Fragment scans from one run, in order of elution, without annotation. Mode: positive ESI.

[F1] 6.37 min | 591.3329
134.0600,22.0
144.0816,19.1
167.0717,8.4
168.0803,20.3
180.0796,16.7
181.0879,80.5
182.0930,11.3
194.0962,7.8
195.1027,7.1
196.1118,100.0
197.1152,20.5
224.1063,23.4
238.1587,10.9
248.1431,13.9
249.1482,8.5
266.1530,67.8
267.1563,10.9
284.1655,51.9
308.1770,26.2
349.1400,14.6
573.3226,8.8
591.3352,96.7

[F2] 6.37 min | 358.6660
95.0877,18.7
120.0569,15.0
131.0001,18.0
135.0547,14.0
147.0267,26.3
191.0204,17.3
213.0825,31.0
254.0586,15.0
277.1364,48.0
282.0503,22.0
293.0549,28.0
298.0883,37.0
301.0688,21.7
311.0534,16.0
312.0585,21.3
326.0725,71.0
327.0813,23.3
327.1572,24.3
329.0673,27.7
343.0842,25.3
344.0980,53.3
358.6646,100.0

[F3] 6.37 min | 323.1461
97.0985,3.2
155.0823,8.3
183.0761,5.3
203.0417,4.2
216.0506,3.8
217.0461,3.6
233.1937,3.2
239.0676,8.0
241.0472,4.4
242.0925,3.4
244.0442,4.8
255.0687,13.6
256.0235,3.8
271.0956,3.4
272.1010,4.0
275.0814,3.8
281.0785,64.9
282.0779,5.9
290.0789,7.4
297.1129,8.6
299.0873,14.0
323.1472,100.0

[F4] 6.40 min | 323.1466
133.0633,3.2
144.0939,3.4
161.0607,5.1
168.0568,5.0
173.0599,5.1
193.1389,4.7
199.0728,3.4
217.0405,3.4
227.0674,4.6
241.0467,11.6
241.1277,3.7
255.0684,5.3
259.0988,4.4
260.9533,3.6
281.0806,66.8
282.0836,8.4
285.1137,4.1
290.0792,9.6
297.1194,3.6
299.0901,7.8
300.0886,7.2
323.1436,100.0

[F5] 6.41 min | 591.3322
134.0596,45.5
143.0693,24.1
181.0881,85.2
196.1102,65.9
198.1305,49.3
199.1294,25.9
212.1036,24.8
224.1066,23.4
226.1208,24.1
229.0839,22.4
238.1533,22.4
251.1343,28.3
259.0848,27.9
266.1489,59.3
267.1579,31.0
268.1672,36.9
284.1679,37.6
286.1701,27.6
349.1412,100.0
350.1516,22.4
365.2165,23.8
588.2922,21.7

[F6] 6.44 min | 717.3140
469.1521,5.4
470.1586,4.8
471.1563,3.6
482.1557,3.6
483.1655,10.4
484.1729,8.7
485.1792,4.8
486.1790,3.2
497.1809,21.0
498.1879,11.2
499.1896,7.0
571.2145,3.8
599.2525,3.7
645.2502,5.4
671.2722,11.7
672.2754,13.4
673.2776,11.1
674.2762,3.7
688.2745,4.6
699.2988,5.3
700.3039,3.8
717.3147,100.0

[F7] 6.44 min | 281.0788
121.0602,7.8
126.0131,6.1
134.0594,16.3
135.1273,7.8
138.0981,11.2
164.0005,8.1
169.0831,7.6
175.1389,11.5
182.0988,8.3
194.0500,10.7
196.1122,7.3
223.0994,6.6
225.0669,8.5
229.0921,6.3
250.0884,8.1
256.0350,8.3
267.0832,7.3
270.0940,7.3
277.0830,12.4
279.0343,6.1
279.2233,6.8
281.0807,100.0

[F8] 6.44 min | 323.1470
128.0834,6.0
129.0665,3.4
133.0990,2.8
155.0871,5.5
157.0632,3.1
159.0435,2.8
168.0531,2.8
183.0786,5.6
203.0325,4.8
213.0554,8.0
229.1353,3.0
239.0694,14.2
241.0454,10.8
241.0865,3.3
253.0860,5.0
271.0982,5.4
281.0811,63.8
282.0807,11.6
290.0841,3.9
297.1096,10.8
299.0894,13.0
323.1472,100.0

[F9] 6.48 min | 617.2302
164.9883,5.7
182.9967,6.6
219.1206,3.4
221.1496,3.3
246.9618,6.0
264.9689,18.3
282.9768,15.0
287.0757,4.6
296.9924,4.3
300.9960,8.1
317.1785,19.2
328.1889,3.3
335.1884,15.1
336.1917,7.0
341.0636,3.2
357.0143,3.7
357.1792,3.2
358.1880,3.9
398.1554,4.2
451.0804,4.7
512.1664,5.1
617.2287,100.0

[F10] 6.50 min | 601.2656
81.0679,8.5
125.0552,11.2
143.0664,6.8
143.1228,7.4
211.0684,7.0
229.0849,9.5
259.0947,10.7
261.1929,9.4
281.0788,9.1
286.0673,8.8
327.1618,15.1
337.2718,12.1
338.2679,7.8
345.2384,43.1
346.2422,16.4
375.2509,100.0
376.2504,23.8
456.2179,7.0
539.6185,7.1
543.2766,7.1
583.2580,14.2
601.2686,95.5

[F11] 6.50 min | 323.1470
128.0623,11.9
129.0755,6.7
173.0927,6.5
187.1776,6.3
211.0737,13.3
213.0559,10.0
229.0477,6.7
239.0706,8.9
241.0457,11.3
253.0834,9.4
255.0650,10.7
271.0956,7.9
275.0620,7.1
281.0784,66.1
282.0809,26.6
283.1321,7.5
290.0745,9.6
294.0730,8.6
297.1159,18.1
299.0839,6.8
321.2028,50.4
323.1463,100.0

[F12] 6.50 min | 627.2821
177.0507,6.8
200.1692,6.6
325.1338,6.5
367.0772,9.2
405.1749,10.2
407.1922,6.5
461.1927,9.3
476.2238,6.8
494.2260,9.5
521.5524,6.8
522.2167,10.8
552.2031,11.4
553.2124,12.9
567.2549,27.3
585.2073,6.6
594.2462,8.2
597.2280,7.8
606.2089,6.9
609.2775,8.0
624.2678,20.1
625.2596,14.9
627.2782,100.0

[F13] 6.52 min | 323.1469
208.0730,4.9
213.0527,9.5
227.0688,7.7
229.0534,5.0
237.0503,5.4
239.0683,9.7
250.0871,5.7
253.0924,6.7
255.0685,7.6
259.0966,7.4
268.0657,6.1
271.0960,7.6
281.0790,73.0
282.0853,11.3
290.0867,9.0
292.1090,6.9
294.0761,40.7
295.0622,7.1
299.0917,14.0
309.1001,6.3
321.2054,23.7
323.1472,100.0

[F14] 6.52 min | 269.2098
97.0276,4.7
101.0516,3.3
107.0876,4.7
131.0008,6.0
135.0795,10.9
135.1259,5.9
145.8175,4.0
149.0118,3.4
162.1368,3.1
167.9969,3.3
181.0858,3.4
189.1046,4.0
191.1079,3.4
207.0974,3.2
210.0813,3.6
210.1310,4.0
225.0346,3.9
227.0394,3.1
227.9685,3.7
235.1310,4.8
246.0602,4.3
269.2092,100.0

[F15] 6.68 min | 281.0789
81.0717,6.2
135.1156,10.3
144.0815,6.4
154.1272,6.2
175.1256,7.4
181.0846,6.2
192.1293,7.6
229.0853,7.2
243.1732,13.0
243.2262,9.7
245.0844,6.4
251.1117,8.9
251.1534,7.2
252.1081,6.6
253.0481,8.0
259.1066,11.1
264.0894,8.0
266.0922,7.8
266.1339,7.8
269.3131,10.9
278.2190,7.8
281.0830,100.0

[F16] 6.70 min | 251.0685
76.0392,6.5
97.0626,3.4
105.0336,11.1
110.1035,5.4
149.1063,5.7
149.1324,8.3
178.0753,7.3
189.1347,5.4
191.1807,5.4
195.0663,9.6
211.0757,3.4
240.1522,7.8
249.2370,7.8
251.0689,100.0

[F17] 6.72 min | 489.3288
109.1007,14.4
123.0471,12.8
123.0835,9.2
165.0918,67.0
166.0935,14.8
189.0900,8.7
200.1080,18.1
205.1197,30.0
219.1384,8.5
229.0451,13.0
229.0851,19.3
245.1237,12.8
259.0978,100.0
260.0941,12.0
261.1851,10.7
269.2197,10.8
284.2814,18.4
339.1078,12.9
340.1198,13.3
371.1020,8.8
443.3096,11.4
487.2863,11.3

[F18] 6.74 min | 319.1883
90.9814,4.5
135.0805,10.4
149.0214,9.9
163.0777,5.5
167.0309,5.6
181.1215,5.8
194.0410,16.8
195.0474,7.7
215.1051,8.1
227.0690,5.4
230.0538,7.2
241.1447,5.9
259.0980,28.2
260.1035,8.1
265.0614,5.0
269.1450,10.0
281.0810,50.9
296.0898,5.6
306.0832,5.0
310.0846,4.7
317.2104,21.2
319.1888,100.0

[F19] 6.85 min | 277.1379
81.0682,7.9
113.0611,5.3
118.0291,5.7
147.0359,7.7
149.0113,11.7
156.0224,8.3
156.0351,7.9
165.0441,8.1
171.1562,6.5
174.1375,5.9
186.0306,5.1
191.0220,10.5
219.0175,6.3
221.1145,7.7
228.0590,5.9
233.0687,6.1
233.1251,2.2
234.0765,10.1
243.0970,6.1
257.1475,6.7
275.1674,6.1
277.1393,100.0

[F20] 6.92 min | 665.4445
158.9958,0.9
191.0313,1.1
194.1090,1.3
259.0972,1.0
277.1397,6.5
317.1763,0.9
365.0903,1.0
391.1847,1.0
406.6837,0.9
411.1050,1.7
426.1605,0.9
534.2933,11.1
534.7960,3.9
535.2911,2.8
558.1905,1.0
583.2391,0.9
621.2592,1.1
662.5004,0.9
663.2215,1.2
663.2504,1.0
663.4280,0.9
665.4442,100.0

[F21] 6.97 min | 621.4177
124.9962,1.5
126.9725,1.3
164.9897,1.4
221.1516,1.3
253.1357,1.3
264.9677,2.0
281.0864,1.8
282.9803,3.7
300.9901,1.6
303.1991,2.1
319.1915,2.7
337.2033,2.1
389.1242,1.8
399.1857,1.3
463.2030,1.5
539.2282,4.2
540.2283,2.4
541.2308,1.4
601.2696,1.4
618.2620,6.3
619.2429,10.2
621.4192,100.0

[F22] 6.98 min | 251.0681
109.0989,8.0
140.9837,10.5
171.1148,5.1
189.1629,9.5
195.0649,18.7
196.1282,4.9
216.1152,8.3
222.9362,7.1
229.0835,10.9
251.0679,100.0

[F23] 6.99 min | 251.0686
95.0828,6.4
107.0857,5.9
122.0645,5.9
123.0459,6.2
123.0812,5.3
156.0627,6.6
159.0060,7.2
163.0723,7.8
171.1216,5.5
177.0410,6.1
189.1647,7.0
191.1806,10.9
194.0911,7.2
194.1499,6.6
195.0586,5.7
195.1001,6.6
205.0177,7.4
220.1803,5.7
235.1246,7.2
236.1492,5.3
249.1914,7.4
251.0689,100.0

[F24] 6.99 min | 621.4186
337.2057,3.9
389.1278,2.3
393.2983,2.0
433.1966,3.8
435.1737,2.1
437.1871,1.9
449.1934,3.4
460.2259,2.0
463.1695,1.9
506.1568,3.4
509.2231,1.9
539.2274,5.2
540.2139,2.3
541.2526,2.8
565.2438,15.0
600.2485,2.0
618.2714,8.9
618.3851,2.1
618.4272,2.6
618.4786,2.0
619.2574,6.6
621.4201,100.0

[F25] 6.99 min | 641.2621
85.1005,8.5
133.0827,20.1
177.1104,9.6
264.1226,7.6
313.2365,13.1
381.0973,10.3
396.1652,8.9
411.1053,19.3
421.1701,7.3
430.2108,14.9
431.2068,9.3
461.2005,9.2
475.2197,9.8
477.2016,9.0
537.2374,7.6
548.2009,11.0
549.2143,11.3
620.3699,7.3
623.2432,14.3
625.2543,7.9
630.7462,8.0
641.2604,100.0

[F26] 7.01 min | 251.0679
96.0884,45.1
137.1288,51.0
167.1144,49.0
171.1236,100.0
172.0681,80.4
179.0694,90.2
190.1618,98.0
195.0559,76.4
205.1201,54.9
208.1086,70.5
212.0366,70.5
232.0866,56.8
233.0376,60.8

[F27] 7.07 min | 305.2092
129.0545,4.6
157.0898,2.3
176.1469,2.2
183.0000,3.0
214.8074,2.6
226.8379,2.2
227.0741,2.7
229.0868,2.0
258.0923,1.9
258.1915,2.2
267.0298,2.0
272.0624,1.9
275.0889,1.9
281.0763,13.6
290.0113,2.2
290.0758,9.2
291.2447,2.1
297.0646,2.0
300.1618,1.9
303.0597,3.3
303.1460,2.0
305.2091,100.0

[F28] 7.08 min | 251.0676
115.9697,12.6
118.9210,11.1
123.0837,5.4
124.9904,12.3
131.0818,10.7
135.1174,5.4
156.9747,9.6
194.0310,13.0
195.0685,16.9
199.0947,16.1
199.1440,10.0
203.0652,14.9
208.0483,7.3
208.1051,7.7
220.1092,10.3
239.1119,10.3
249.1932,10.0
251.0666,100.0

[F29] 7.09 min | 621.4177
363.2160,13.9
364.2205,3.3
436.1903,2.8
449.1989,4.0
463.2129,3.5
464.2150,5.3
477.1937,5.3
478.1957,4.0
509.2158,3.2
523.2359,4.5
535.1948,2.8
537.2421,3.9
565.2394,7.7
566.2423,3.6
581.2367,2.6
598.3582,3.0
607.2451,4.1
610.2443,12.4
611.2444,2.9
618.2610,3.5
618.4598,2.7
621.4177,100.0

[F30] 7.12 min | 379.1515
93.0711,3.1
149.0244,2.4
157.0381,3.4
178.0925,2.8
200.0964,2.8
204.0317,3.4
206.9641,2.6
218.0473,2.8
220.0629,3.1
225.1616,2.8
257.0806,4.3
260.0963,2.4
313.1466,23.7
329.0849,2.4
339.1552,5.1
340.1070,2.4
358.2581,2.4
360.1827,5.3
377.0916,3.4
377.1727,7.4
377.2273,2.8
379.1538,100.0

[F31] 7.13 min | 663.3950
127.0376,31.1
145.0481,18.2
265.2516,18.8
305.2101,19.3
335.1227,32.5
339.2911,59.2
345.2386,27.7
349.1466,20.5
379.1511,35.2
403.1883,32.9
404.1911,16.4
407.1815,40.0
423.3105,15.5
465.3151,20.3
483.3386,19.7
484.3400,22.8
501.3491,23.2
643.2266,16.8
660.2224,17.2
660.2968,19.9
661.2257,22.4
663.3887,100.0

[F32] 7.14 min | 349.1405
121.0196,3.1
132.9970,2.3
171.0972,1.9
175.0375,3.0
179.1369,3.0
195.1231,10.1
203.1788,2.1
205.0764,3.5
215.0364,2.3
227.0769,2.6
275.0959,2.3
287.1843,2.1
297.1114,3.0
301.0816,2.2
306.0166,2.6
307.0935,2.0
320.0818,2.4
332.0567,2.7
335.2806,6.3
338.1199,2.7
347.2192,2.7
349.1428,100.0

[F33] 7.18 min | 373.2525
93.0689,8.6
105.0719,5.0
147.1179,9.4
157.0978,12.2
169.0982,5.8
173.0991,8.0
185.1315,7.5
193.1020,5.6
208.1248,7.5
217.1609,5.6
221.1330,9.1
229.0852,9.1
251.1605,5.3
265.1925,7.7
267.1052,5.1
342.0779,5.9
343.0729,7.6
344.0832,6.6
360.0849,10.0
361.1087,5.4
371.1863,6.4
371.2778,100.0

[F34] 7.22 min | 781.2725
196.1131,3.5
226.1424,3.6
229.0882,5.8
230.0914,3.6
432.1935,4.4
447.2143,5.4
448.2196,5.1
475.2106,16.3
477.1951,3.6
499.1341,4.7
503.2043,8.9
525.3152,3.9
535.2343,11.8
536.2441,8.9
549.2518,6.1
607.2546,33.2
608.2114,7.3
608.2643,100.0
609.2667,29.4
610.2760,11.9
675.2781,4.3
781.2668,6.3

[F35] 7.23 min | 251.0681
81.0680,15.9
99.0818,10.9
123.1178,11.7
131.0452,12.5
131.8653,20.1
146.1060,21.3
163.0283,18.4
187.1484,14.2
193.1573,7.1
235.0732,9.6
238.0810,13.4
251.0686,100.0

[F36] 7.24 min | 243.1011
131.0495,34.7
144.0570,6.8
159.0441,16.3
171.0429,3.8
173.0591,9.5
174.0582,5.9
175.0369,6.8
180.0433,3.5
185.0596,4.3
187.0401,13.6
187.0716,4.7
189.0560,57.0
190.0572,5.0
199.0312,3.9
201.0559,13.6
203.0663,5.0
212.0810,5.4
213.0539,8.1
214.0597,4.4
222.0820,3.3
227.0761,3.3
243.1037,100.0

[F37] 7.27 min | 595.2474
164.9813,9.2
264.9753,5.5
281.0702,5.6
282.9810,15.8
300.1188,7.7
313.2033,9.9
314.2079,6.4
331.2163,9.8
337.2215,5.6
337.2384,5.2
375.0266,10.5
397.2218,6.0
441.1153,6.9
462.1836,6.0
487.2697,5.3
510.2317,7.6
524.2288,6.2
539.3111,7.8
592.4210,15.3
593.2296,7.6
593.4027,7.2
595.2490,100.0

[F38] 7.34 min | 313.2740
81.0676,6.3
107.0874,5.7
134.0587,17.4
135.0426,8.5
198.0563,7.2
207.0931,5.2
216.0741,5.3
229.0824,7.8
232.1192,5.2
236.1125,11.0
237.1214,17.5
243.0222,6.0
243.1212,23.5
245.0779,6.9
245.1090,12.2
258.1266,8.6
259.0974,5.7
266.1242,89.2
266.1816,5.8
273.1343,15.7
280.1211,5.2
313.2761,100.0

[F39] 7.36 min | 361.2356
84.9602,3.1
119.0846,4.1
195.0213,3.5
200.7912,3.4
206.0363,3.5
213.1091,3.9
243.1688,6.7
244.0688,3.7
269.0821,3.3
278.1508,3.6
281.1456,3.2
303.1811,4.1
305.2060,3.3
326.0757,8.0
337.6515,4.7
338.1273,4.3
344.0890,4.7
354.0825,4.5
355.1825,4.0
359.1129,12.5
359.2686,5.8
361.2351,100.0

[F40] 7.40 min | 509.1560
136.1172,8.4
229.0844,7.4
243.0624,7.1
251.0677,62.2
252.0668,7.0
259.0913,8.9
265.0699,8.6
269.0716,13.8
281.0797,100.0
282.0766,18.0
283.0841,11.3
283.2213,12.1
284.2093,6.8
285.1049,7.0
295.1690,7.7
299.0930,10.3
371.1111,7.8
401.1159,9.5
434.1912,7.9
439.2411,9.8
506.2113,9.2
507.3265,28.7

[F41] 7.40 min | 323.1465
116.9837,6.1
167.0874,12.0
183.0781,11.5
210.1002,7.3
211.0744,15.1
213.0535,13.2
239.0688,28.6
241.0485,37.2
253.0833,6.4
254.0615,7.0
255.0678,12.7
259.0957,6.4
271.1100,10.9
281.0745,100.0
282.0840,20.8
285.1117,8.5
290.0875,13.3
297.1165,14.7
299.0885,25.0
305.2703,8.4
321.2365,6.7
323.1455,67.8

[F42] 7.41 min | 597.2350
454.1674,18.9
505.2086,22.2
505.7083,34.9
506.7005,21.6
520.2101,23.7
520.7076,53.8
521.2140,32.8
535.7169,18.6
539.3121,20.6
550.2258,22.2
550.7264,30.1
551.2159,38.4
572.2150,19.6
572.7078,20.0
581.2227,74.9
581.7211,100.0
582.2202,29.1
582.7251,17.5
588.2297,26.6
588.7258,21.5
595.2582,35.4
597.2349,79.0

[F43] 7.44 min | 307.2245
89.0582,12.5
133.1027,14.9
145.0640,11.5
164.9896,14.2
197.1199,10.8
206.9930,8.7
212.8965,12.8
214.9547,11.1
229.0549,8.7
229.0846,9.4
234.1396,11.5
237.1206,18.1
251.0619,7.3
261.1511,13.5
267.1086,33.0
275.1356,16.0
285.1112,8.3
291.1511,11.5
296.0766,13.9
305.1378,7.6
305.2118,22.2
307.2227,100.0

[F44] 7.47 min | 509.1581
95.0497,7.0
109.0998,11.8
209.1573,7.5
223.1233,6.3
230.0300,7.2
251.0700,69.4
252.0715,6.4
253.2516,13.7
269.0813,11.0
281.0796,100.0
282.0837,11.6
299.0846,6.3
314.0846,10.3
327.2927,13.4
345.2982,11.9
392.1541,6.3
401.1033,10.1
428.1143,8.1
469.7102,8.3
479.6626,15.5
506.2260,8.3
507.3334,10.0

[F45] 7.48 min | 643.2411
425.1630,6.0
439.1352,7.2
440.1399,9.2
440.1837,8.9
441.1896,12.8
452.1511,6.5
453.1586,7.6
454.1534,5.6
468.1746,10.1
469.1848,6.6
481.1505,7.2
496.1682,5.8
541.2073,18.5
542.2062,8.3
543.2039,9.8
569.2036,74.3
570.2059,31.0
571.1998,16.7
597.1985,14.0
615.2388,6.5
641.2667,7.8
643.2432,100.0

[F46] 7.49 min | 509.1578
100.0770,4.5
123.1162,6.6
203.0760,4.6
229.0861,5.1
250.1669,5.6
251.0686,35.2
252.0693,26.0
255.2309,11.1
265.0865,4.3
269.0707,11.0
281.0173,5.5
281.0782,100.0
282.0932,14.0
299.0969,17.6
312.2866,12.7
313.2643,4.8
371.1106,20.5
387.1148,4.5
500.6817,4.9
506.2358,9.6
507.2286,8.0
507.3192,7.6

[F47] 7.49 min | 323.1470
145.0658,7.8
151.1129,8.0
165.0752,7.8
183.0867,8.0
203.0309,8.2
203.1820,13.7
211.0667,8.5
213.0547,9.3
227.0705,14.5
229.0524,16.0
239.0686,7.4
241.0504,22.3
243.1078,10.2
255.0625,9.8
273.0826,7.4
281.0823,100.0
282.0876,27.8
297.1089,12.2
299.0854,39.9
307.1666,8.9
321.1307,12.6
323.1463,93.3

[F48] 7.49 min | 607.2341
259.0951,7.9
266.0832,3.4
281.0798,7.8
291.1551,3.3
301.0689,5.3
345.2376,5.3
347.2573,3.6
349.1422,100.0
350.1462,30.2
351.1482,6.2
352.1595,3.9
377.1041,3.8
393.1457,4.0
446.2218,3.8
475.2158,3.3
491.1513,4.0
521.1817,3.9
538.1736,3.4
547.2342,5.3
579.2637,3.3
581.2327,3.4
588.2178,5.5

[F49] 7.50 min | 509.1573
123.1189,5.4
249.1839,3.4
251.0688,49.8
252.0750,7.2
255.2303,3.1
266.0833,3.0
269.0788,8.7
270.0756,3.3
279.1169,4.6
281.0803,100.0
282.0819,12.1
299.0898,13.9
300.0980,6.4
312.2867,7.5
313.2803,3.4
322.1048,3.7
371.1201,9.3
371.1744,3.9
410.1206,3.4
507.2722,3.3
507.2976,4.2
507.3332,4.5

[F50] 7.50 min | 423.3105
107.0847,4.6
145.0991,5.9
149.1339,6.0
164.9656,4.4
177.1266,4.8
179.1463,13.4
205.1588,6.3
259.0986,4.1
293.2107,7.0
303.2659,11.2
321.1402,4.5
330.1133,4.4
331.2616,20.7
332.2694,5.3
349.2685,10.1
378.2042,5.9
398.7184,4.4
403.1033,4.1
407.1170,4.4
421.1855,4.7
421.2331,40.7
423.3144,100.0

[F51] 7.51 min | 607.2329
349.1414,100.0
350.1462,31.9
386.1120,6.9
405.1678,5.7
433.1700,6.8
433.2038,7.4
441.6855,6.4
469.6763,5.7
476.1831,6.1
520.7152,8.9
521.2062,5.8
535.2129,8.1
547.2307,7.2
550.2567,6.3
572.7240,8.0
579.2654,7.6
581.7214,11.9
583.2260,8.8
595.2572,5.8
604.2390,6.2
604.7439,11.2
605.2729,5.8

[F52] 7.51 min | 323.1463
163.1097,7.9
185.0434,6.1
213.0567,10.3
217.0602,11.7
227.0721,6.3
239.0737,18.5
241.0528,9.5
254.8977,6.9
255.0626,17.4
271.0992,7.4
276.1888,8.4
281.0788,100.0
282.0848,21.2
289.1405,6.9
290.0822,15.0
293.1913,7.0
299.0891,29.0
300.8436,6.5
303.1518,6.5
321.1145,5.9
321.2459,7.9
323.1457,92.0

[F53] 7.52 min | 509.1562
175.1199,10.3
195.0071,5.5
220.9514,3.6
251.0677,37.7
252.0683,9.3
255.0615,4.6
260.0931,4.6
265.0824,7.9
269.0777,8.4
281.0790,100.0
282.0833,11.6
288.1404,4.7
297.0598,4.3
299.0856,26.8
300.0925,5.8
312.2888,5.0
326.1174,3.7
386.1152,5.8
461.1740,3.8
475.2347,3.6
506.2281,5.9
507.2664,18.7

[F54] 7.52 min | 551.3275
142.0635,10.6
156.0783,3.8
169.0859,3.0
182.0953,7.8
194.0921,8.1
196.1152,3.3
198.1291,18.3
200.0990,4.7
201.1141,4.0
212.1062,21.9
268.1700,100.0
269.1744,21.4
270.1763,7.3
291.2288,3.3
435.1825,3.7
463.2670,3.0
464.2773,3.0
534.3266,3.1
548.1892,2.9
549.2441,3.7
549.3415,2.9
551.3265,4.6

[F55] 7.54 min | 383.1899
114.1028,7.6
130.0962,9.6
131.1280,3.7
135.0823,4.1
151.0701,4.1
175.1197,100.0
187.0376,5.1
197.0814,3.7
210.1118,5.3
215.0310,4.8
229.0894,4.3
257.0829,7.1
272.0998,6.2
313.1425,58.5
314.1425,5.3
361.0594,3.7
361.1934,10.1
361.6902,6.2
371.0997,4.9
380.1061,5.1
381.2016,11.4
383.1888,52.2

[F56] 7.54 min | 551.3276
142.0662,15.8
178.0588,5.9
182.0974,5.5
191.0399,6.2
196.1107,6.3
198.1264,17.7
200.1053,21.8
201.1076,16.5
212.1054,26.5
249.0410,5.4
250.1560,12.0
266.1581,13.4
268.1699,100.0
269.1696,28.8
291.2288,17.3
327.1614,9.1
334.2208,6.7
334.9454,5.3
364.1938,7.3
524.2559,6.5
548.2277,7.9
549.3054,7.3

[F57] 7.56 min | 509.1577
161.1333,5.4
176.9905,11.3
195.0033,13.5
250.0654,7.4
251.0689,40.8
252.0742,6.0
265.0815,5.6
269.0455,5.9
269.0806,12.9
281.0794,100.0
282.0812,14.6
283.0862,6.6
296.0615,7.5
299.0896,18.1
311.0875,6.5
313.2737,20.1
327.0857,6.8
344.1201,12.7
357.1336,15.6
358.1406,6.6
371.1085,5.1
507.2680,95.6

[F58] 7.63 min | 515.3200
121.1001,1.6
181.1214,1.5
189.0586,1.6
196.1116,1.4
205.0533,1.7
219.1117,1.4
229.0480,1.7
249.0176,1.6
255.0641,1.4
259.0977,12.3
260.0966,1.7
275.1327,1.8
289.0883,1.7
340.1064,1.4
370.1100,1.6
374.1557,1.5
512.3403,1.7
513.2627,5.1
513.3136,2.9
513.3620,2.4
513.7717,1.5
515.3201,100.0

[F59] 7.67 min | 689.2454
123.1128,15.4
259.0942,26.8
339.1524,14.5
343.1672,17.1
355.1510,19.9
361.2356,17.1
367.1679,21.1
374.1849,14.2
407.7494,15.1
409.2288,14.8
490.1978,19.4
521.6953,16.5
541.1719,19.1
572.1896,16.8
573.1943,20.5
602.2341,25.4
609.2577,16.2
616.2109,20.8
643.2002,100.0
644.2176,32.5
645.2153,21.9
686.3051,17.4

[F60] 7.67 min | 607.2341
259.0977,4.1
271.1129,3.4
280.1306,4.1
301.0711,5.2
346.2362,5.7
349.1406,100.0
350.1478,22.9
351.1502,3.2
446.2071,4.2
470.7096,3.6
476.1802,3.1
509.2213,3.1
536.2389,3.5
557.2499,4.7
579.2313,3.2
588.2480,3.9
589.2325,4.3
595.2361,4.8
604.4617,3.1
605.2388,4.3
605.3174,3.4
605.4098,3.9

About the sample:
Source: Citrus sinensis
Acquired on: maXis 4G
Preparation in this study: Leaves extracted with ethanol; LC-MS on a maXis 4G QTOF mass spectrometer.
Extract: ethanol
Method: maXis 4G LC-MS
Material: leaf
Study: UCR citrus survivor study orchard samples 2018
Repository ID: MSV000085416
